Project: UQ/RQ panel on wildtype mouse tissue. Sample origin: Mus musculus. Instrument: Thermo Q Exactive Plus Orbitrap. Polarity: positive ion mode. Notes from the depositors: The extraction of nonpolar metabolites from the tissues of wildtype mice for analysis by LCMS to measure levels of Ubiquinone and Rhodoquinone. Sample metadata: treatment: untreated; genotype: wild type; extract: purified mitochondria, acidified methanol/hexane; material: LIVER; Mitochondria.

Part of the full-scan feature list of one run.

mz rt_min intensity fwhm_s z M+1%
692.654 4.98 3.2e4 7 - -
901.721 4.98 3.1e4 20 - -
967.705 4.98 2.9e4 9 - -
872.753 4.98 2.6e4 4 - -
785.663 4.98 2.6e4 6 - -
754.663 4.98 2.6e4 6 - -
776.715 4.98 2.5e4 7 - -
801.613 4.98 2.3e4 4 - -
852.733 4.98 2.3e4 8 - -
952.756 4.98 2.1e4 15 - -
874.772 4.98 1.9e4 8 - -
937.731 4.99 5.6e4 9 - -
923.761 4.99 5.0e4 24 1 66
913.720 4.99 4.8e4 18 - -
936.731 4.99 4.7e4 11 - -
925.738 4.99 4.0e4 6 - -
748.552 4.99 3.2e4 25 - -
843.711 4.99 2.7e4 15 - -
887.738 4.99 2.4e4 9 - -
730.422 4.99 2.4e4 14 - -
734.691 4.99 2.2e4 4 - -
956.751 4.99 2.1e4 7 - -
774.589 4.99 1.9e4 14 - -
613.627 5.00 6.9e4 4 - -
899.733 5.00 3.3e4 9 - -
990.738 5.00 3.3e4 4 - -
678.635 5.00 2.4e4 4 - -
906.804 5.00 2.2e4 7 - -
808.721 5.00 2.1e4 14 - -
750.690 5.00 2.0e4 8 - -
956.766 5.00 2.0e4 7 - -
642.604 5.01 7.2e4 5 1 48
972.763 5.01 3.6e4 6 1 76
788.518 5.01 3.6e4 13 - -
706.673 5.01 2.5e4 15 - -
857.694 5.01 2.5e4 10 - -
798.626 5.02 7.7e4 6 - -
787.596 5.02 7.4e4 12 - -
910.710 5.02 6.5e4 40 - -
727.589 5.02 5.4e4 2 - -
621.544 5.02 5.0e4 4 - -
746.591 5.02 4.7e4 4 - -
833.598 5.02 3.8e4 10 1 57
768.675 5.02 3.8e4 5 1 75
801.470 5.02 3.8e4 7 1 74
820.732 5.02 3.3e4 8 1 70
843.698 5.02 3.2e4 5 - -
736.684 5.02 3.0e4 16 - -
769.664 5.02 2.6e4 9 - -
826.151 5.02 2.3e4 5 2 123
970.752 5.02 2.3e4 13 - -
655.380 5.02 2.2e4 9 - -
839.692 5.02 2.2e4 8 - -
752.534 5.03 8.2e4 4 - -
674.632 5.03 7.1e4 5 1 47
634.459 5.03 6.4e4 9 - -
677.091 5.03 5.3e4 3 1 41
799.479 5.03 5.3e4 6 - -
800.482 5.03 5.1e4 3 - -
705.545 5.03 4.9e4 6 1 59
626.591 5.03 3.7e4 5 - -
933.684 5.03 3.7e4 8 - -
841.677 5.03 3.5e4 6 - -
773.434 5.03 3.5e4 3 - -
813.595 5.03 3.1e4 4 - -
829.662 5.03 2.9e4 6 - -
834.738 5.03 2.3e4 6 - -
735.708 5.03 2.2e4 8 - -
817.443 5.03 1.9e4 6 - -
693.684 5.04 7.2e4 5 - -
648.404 5.04 5.2e4 6 - -
648.856 5.04 5.1e4 6 1 46
730.567 5.04 4.5e4 10 - -
694.697 5.04 3.7e4 4 - -
828.646 5.04 3.2e4 8 - -
668.623 5.04 2.7e4 7 - -
968.735 5.04 2.5e4 4 - -
798.484 5.04 2.5e4 6 - -
855.176 5.04 2.5e4 6 2 119
967.719 5.04 2.1e4 4 - -
778.709 5.04 2.0e4 6 - -
827.699 5.04 1.9e4 4 - -
905.659 5.04 1.8e4 16 - -
789.522 5.05 2.0e4 17 - -
834.219 5.05 1.9e4 4 1 66
685.614 5.05 1.9e4 5 - -
732.676 5.06 3.5e4 6 1 52
661.486 5.07 1.8e4 4 - -
722.503 5.08 5.9e4 23 1 48
790.720 5.08 2.3e4 6 - -
819.608 5.08 1.9e4 2 - -
796.648 5.09 8.3e4 4 - -
883.688 5.09 7.6e4 20 1 64
660.576 5.09 6.2e4 6 1 44
939.738 5.09 4.6e4 7 - -
702.539 5.09 3.6e4 17 - -
768.539 5.09 3.3e4 15 - -
614.485 5.09 3.2e4 78 1 46
957.719 5.09 2.4e4 8 - -
884.195 5.09 2.3e4 6 - -
734.689 5.09 2.3e4 5 - -
817.647 5.09 2.2e4 3 - -
645.501 5.09 2.1e4 18 - -
791.551 5.09 2.0e4 15 - -
844.714 5.09 2.0e4 2 - -
763.519 5.09 1.9e4 4 - -
715.508 5.10 8.6e4 7 - -
716.512 5.10 7.2e4 5 - -
725.534 5.10 6.6e4 6 - -
714.509 5.10 6.5e4 9 - -
752.513 5.10 5.3e4 20 - -
717.502 5.10 4.7e4 5 1 63
667.673 5.10 4.7e4 4 - -
724.536 5.10 4.4e4 6 - -
962.765 5.10 4.0e4 10 - -
622.828 5.10 3.6e4 2 - -
726.550 5.10 3.5e4 4 - -
810.578 5.10 3.4e4 23 - -
934.698 5.10 3.1e4 12 - -
835.575 5.10 2.7e4 12 - -
764.699 5.10 2.7e4 5 - -
604.806 5.10 2.6e4 4 - -
901.709 5.10 2.6e4 6 - -
604.396 5.10 2.4e4 7 - -
772.479 5.10 2.3e4 6 - -
856.701 5.10 2.2e4 7 - -
864.773 5.10 2.1e4 19 - -
823.645 5.10 2.1e4 4 - -
907.672 5.11 6.3e4 14 - -
945.699 5.11 6.0e4 6 1 68
773.457 5.11 5.7e4 7 - -
698.560 5.11 2.8e4 3 - -
768.526 5.11 2.3e4 7 - -
757.541 5.11 2.2e4 8 - -
665.669 5.11 2.0e4 15 - -
920.714 5.12 7.5e4 12 - -
915.704 5.12 5.9e4 10 1 81
668.658 5.12 5.8e4 6 - -
922.730 5.12 5.0e4 9 - -
703.411 5.12 4.6e4 13 - -
936.724 5.12 4.4e4 9 - -
908.687 5.12 4.1e4 7 - -
679.482 5.12 3.5e4 21 - -
889.665 5.12 3.4e4 12 - -
865.665 5.12 3.1e4 5 - -
857.672 5.12 3.0e4 10 - -
622.404 5.12 2.7e4 4 - -
882.682 5.12 2.6e4 9 - -
732.544 5.12 2.5e4 10 - -
806.716 5.12 2.4e4 4 1 58
605.408 5.12 2.3e4 38 - -
956.783 5.12 2.1e4 10 - -
778.723 5.12 1.9e4 8 - -
770.670 5.12 1.9e4 12 - -
913.217 5.12 1.9e4 6 - -
937.745 5.13 6.0e4 10 - -
928.742 5.13 6.0e4 7 1 69
811.640 5.13 4.9e4 4 1 65
853.743 5.13 4.1e4 8 1 70
969.747 5.13 3.8e4 14 - -
672.523 5.13 3.7e4 51 - -
780.688 5.13 3.6e4 9 - -
841.693 5.13 3.4e4 9 - -
635.457 5.13 2.6e4 3 - -
750.707 5.13 2.3e4 9 - -
764.719 5.13 2.3e4 10 - -
781.680 5.13 2.2e4 4 - -
635.560 5.13 2.1e4 3 - -
757.676 5.13 1.9e4 7 - -
877.717 5.13 1.8e4 7 - -
894.713 5.14 8.4e4 21 - -
749.548 5.14 8.3e4 4 - -
867.695 5.14 8.0e4 9 1 71
885.721 5.14 5.0e4 6 - -
938.761 5.14 4.4e4 7 1 81
902.736 5.14 3.7e4 6 - -
785.623 5.14 3.6e4 4 - -
772.627 5.14 3.5e4 5 - -
862.765 5.14 3.5e4 14 - -
842.706 5.14 3.0e4 7 - -
802.512 5.14 2.9e4 5 - -
858.700 5.14 2.8e4 10 - -
827.713 5.14 2.7e4 7 - -
689.643 5.14 2.7e4 6 - -
931.683 5.14 2.3e4 4 - -
860.741 5.14 2.3e4 4 - -
836.747 5.14 2.1e4 36 - -
678.670 5.14 1.9e4 4 - -
767.529 5.15 3.9e4 12 - -
688.638 5.15 3.6e4 5 - -
906.796 5.15 3.4e4 11 - -
879.756 5.15 2.9e4 7 - -
759.589 5.15 2.4e4 7 - -
748.706 5.15 2.2e4 6 - -
616.466 5.16 3.7e4 209 - -
880.776 5.16 3.3e4 12 - -
830.662 5.16 1.9e4 4 - -
886.734 5.17 3.8e4 18 - -
888.777 5.18 4.6e4 9 - -
635.468 5.18 2.5e4 7 - -
914.775 5.19 4.2e4 8 - -
850.768 5.19 1.9e4 7 - -
983.278 5.20 3.0e4 27 - -
762.491 5.20 2.8e4 6 - -
641.588 5.20 2.2e4 10 - -
836.768 5.20 2.1e4 11 - -
773.614 5.20 2.1e4 4 - -
699.611 5.20 1.9e4 9 - -
826.688 5.20 1.8e4 8 - -
755.678 5.21 2.4e4 14 - -
820.729 5.21 2.2e4 3 - -
980.789 5.21 1.9e4 4 - -
825.691 5.21 1.9e4 6 - -
840.714 5.21 1.9e4 6 - -
799.645 5.22 4.4e4 7 1 71
871.737 5.22 3.5e4 9 - -
922.705 5.23 6.4e4 3 - -
912.747 5.23 5.8e4 12 - -
890.719 5.23 5.0e4 4 - -
632.645 5.23 4.2e4 2 - -
740.531 5.23 3.3e4 4 - -
872.754 5.23 2.9e4 10 - -
866.705 5.23 2.6e4 4 - -
903.755 5.23 2.5e4 9 - -
932.798 5.23 2.1e4 14 - -
769.549 5.23 2.0e4 5 - -
726.449 5.23 2.0e4 9 - -
734.713 5.23 1.9e4 3 - -
937.681 5.24 6.3e4 4 - -
773.628 5.24 4.6e4 6 - -
768.678 5.24 3.7e4 7 1 77
936.749 5.24 3.4e4 3 - -
822.736 5.24 2.6e4 17 - -
817.651 5.24 2.0e4 2 - -
661.496 5.24 1.9e4 17 - -
788.501 5.25 5.1e4 20 - -
645.621 5.25 4.0e4 5 1 55
732.545 5.25 3.2e4 9 1 45
841.707 5.25 2.6e4 3 - -
964.674 5.27 7.8e4 5 1 65
945.757 5.27 5.8e4 10 - -
980.278 5.27 5.4e4 27 - -
971.773 5.27 4.5e4 9 - -
731.507 5.27 3.2e4 7 - -
812.690 5.27 3.2e4 4 - -
925.763 5.27 2.9e4 5 1 85
728.523 5.27 2.7e4 8 - -
813.713 5.27 2.7e4 6 - -
924.770 5.27 2.6e4 9 - -
696.654 5.27 2.5e4 72 - -
833.602 5.27 2.4e4 8 - -
744.555 5.27 2.3e4 6 - -
655.603 5.28 4.7e4 6 1 49
600.613 5.28 4.7e4 9 1 34
730.538 5.28 4.1e4 6 - -
729.530 5.28 4.0e4 9 - -
716.552 5.28 3.6e4 48 1 49
732.535 5.28 3.4e4 5 1 43
668.622 5.28 3.3e4 47 - -
713.648 5.28 3.0e4 10 - -
954.767 5.28 2.7e4 9 1 88
940.792 5.28 2.5e4 6 - -
782.575 5.28 2.5e4 70 - -
881.663 5.28 2.3e4 6 - -
769.540 5.28 2.2e4 8 - -
959.716 5.28 2.2e4 6 - -
734.698 5.28 2.2e4 10 - -
674.593 5.28 2.1e4 6 - -
957.718 5.28 1.9e4 8 - -
976.726 5.28 1.9e4 3 - -
796.698 5.28 1.8e4 7 - -
935.705 5.29 4.9e4 24 - -
678.678 5.29 3.3e4 14 1 58
688.519 5.29 3.2e4 22 - -
642.510 5.29 3.0e4 62 - -
751.519 5.29 2.7e4 36 - -
882.760 5.29 2.2e4 9 - -
806.762 5.29 2.2e4 3 - -
951.682 5.29 2.0e4 8 - -
991.685 5.29 2.0e4 4 - -
879.767 5.29 1.9e4 9 - -
633.638 5.30 3.8e4 6 - -
995.792 5.31 7.8e4 4 - -
982.276 5.31 4.7e4 27 - -
770.548 5.31 2.7e4 8 - -
814.685 5.31 2.5e4 9 - -
848.787 5.31 2.2e4 4 - -
720.685 5.31 1.8e4 8 1 64
835.592 5.32 2.6e4 16 - -
860.750 5.32 2.1e4 12 - -
629.499 5.32 2.0e4 39 - -
811.584 5.32 1.9e4 4 - -
871.721 5.33 3.3e4 3 - -
926.770 5.33 2.1e4 4 - -
806.741 5.33 2.0e4 7 - -
878.751 5.34 2.3e4 6 - -
748.708 5.34 1.9e4 16 1 53
984.274 5.34 1.8e4 20 - -
922.738 5.35 4.9e4 3 - -
810.586 5.35 4.1e4 54 - -
760.483 5.35 3.8e4 85 - -
680.659 5.35 3.2e4 14 - -
740.644 5.35 3.1e4 4 - -
762.516 5.35 2.9e4 10 - -
744.561 5.35 2.8e4 9 - -
667.700 5.35 2.4e4 8 - -
759.569 5.35 2.1e4 12 - -
791.552 5.35 2.0e4 4 - -
618.491 5.36 2.4e4 4 - -
890.788 5.37 5.8e4 9 - -
865.671 5.37 3.4e4 13 - -
676.664 5.37 2.8e4 5 1 63
841.708 5.37 2.6e4 12 - -
796.650 5.37 2.2e4 2 - -
834.746 5.37 1.9e4 11 - -
746.563 5.37 1.9e4 8 - -
635.650 5.38 7.1e4 9 - -
886.751 5.38 4.8e4 14 - -
855.756 5.38 4.1e4 7 1 61
726.593 5.38 3.4e4 4 - -
930.771 5.38 2.6e4 10 - -
840.703 5.38 2.6e4 8 - -
860.738 5.38 2.2e4 7 - -
922.744 5.39 6.1e4 14 - -
981.281 5.39 4.9e4 29 - -
658.629 5.39 3.6e4 4 1 54
768.547 5.39 3.1e4 40 - -
748.560 5.39 2.5e4 8 - -
891.683 5.40 7.9e4 7 - -
666.696 5.40 5.0e4 10 - -
884.699 5.40 4.3e4 20 - -
972.780 5.40 3.7e4 4 - -
621.437 5.40 3.4e4 46 - -
862.764 5.40 3.0e4 10 1 47
904.769 5.40 2.9e4 14 - -
905.781 5.40 2.9e4 8 - -
828.544 5.40 2.5e4 10 - -
726.465 5.40 2.5e4 12 1 75
878.733 5.40 2.3e4 8 - -
854.580 5.40 1.8e4 6 - -
864.787 5.41 3.0e4 13 - -
688.605 5.41 2.8e4 7 - -
762.508 5.41 2.8e4 7 - -
783.571 5.41 2.2e4 17 - -
934.703 5.41 1.8e4 8 - -
747.538 5.42 2.0e4 7 - -
753.570 5.43 5.8e4 6 - -
999.743 5.43 5.7e4 5 - -
770.564 5.43 2.1e4 7 - -
608.639 5.44 7.4e4 4 1 43
743.540 5.44 7.0e4 7 - -
742.540 5.44 5.3e4 7 - -
754.563 5.44 4.0e4 7 - -
730.569 5.44 3.6e4 12 - -
802.487 5.44 3.3e4 9 1 75
888.793 5.44 3.1e4 6 - -
801.480 5.44 2.9e4 6 - -
650.869 5.44 2.8e4 5 - -
992.700 5.44 2.5e4 7 - -
686.544 5.44 2.3e4 171 - -
829.718 5.44 1.9e4 2 - -
632.849 5.44 1.9e4 4 - -
744.543 5.45 6.9e4 9 1 57
866.717 5.45 5.0e4 13 - -
784.583 5.45 3.6e4 22 1 69
936.717 5.46 3.1e4 7 - -
767.526 5.46 2.2e4 15 - -
656.513 5.46 1.9e4 12 - -
867.709 5.47 7.8e4 19 - -
737.549 5.47 5.7e4 146 - -
977.723 5.47 5.4e4 9 1 54
686.428 5.47 4.6e4 54 - -
887.646 5.47 4.0e4 7 - -
978.712 5.47 3.0e4 6 - -
938.750 5.47 2.8e4 8 - -
933.675 5.47 2.7e4 19 - -
655.495 5.47 2.4e4 15 - -
928.758 5.47 2.3e4 9 - -
792.558 5.47 2.2e4 7 - -
981.657 5.48 3.4e4 7 - -
952.731 5.49 2.1e4 10 1 82
983.655 5.49 2.1e4 4 - -
926.709 5.50 3.1e4 7 - -
644.497 5.51 4.4e4 93 1 49
943.699 5.51 3.4e4 5 - -
968.699 5.51 2.9e4 4 - -
688.502 5.51 2.6e4 9 - -
806.566 5.51 2.4e4 5 1 74
611.616 5.51 2.2e4 6 - -
793.587 5.51 2.0e4 7 - -
972.791 5.52 5.4e4 23 1 57
808.583 5.52 2.3e4 61 - -
869.573 5.54 7.2e4 4 1 54
788.519 5.54 3.0e4 6 1 59
710.514 5.54 2.5e4 36 - -
841.690 5.56 3.2e4 16 - -
717.432 5.56 2.6e4 6 1 52
864.534 5.57 4.9e4 4 - -
840.689 5.57 3.4e4 5 - -
793.596 5.57 2.4e4 15 - -
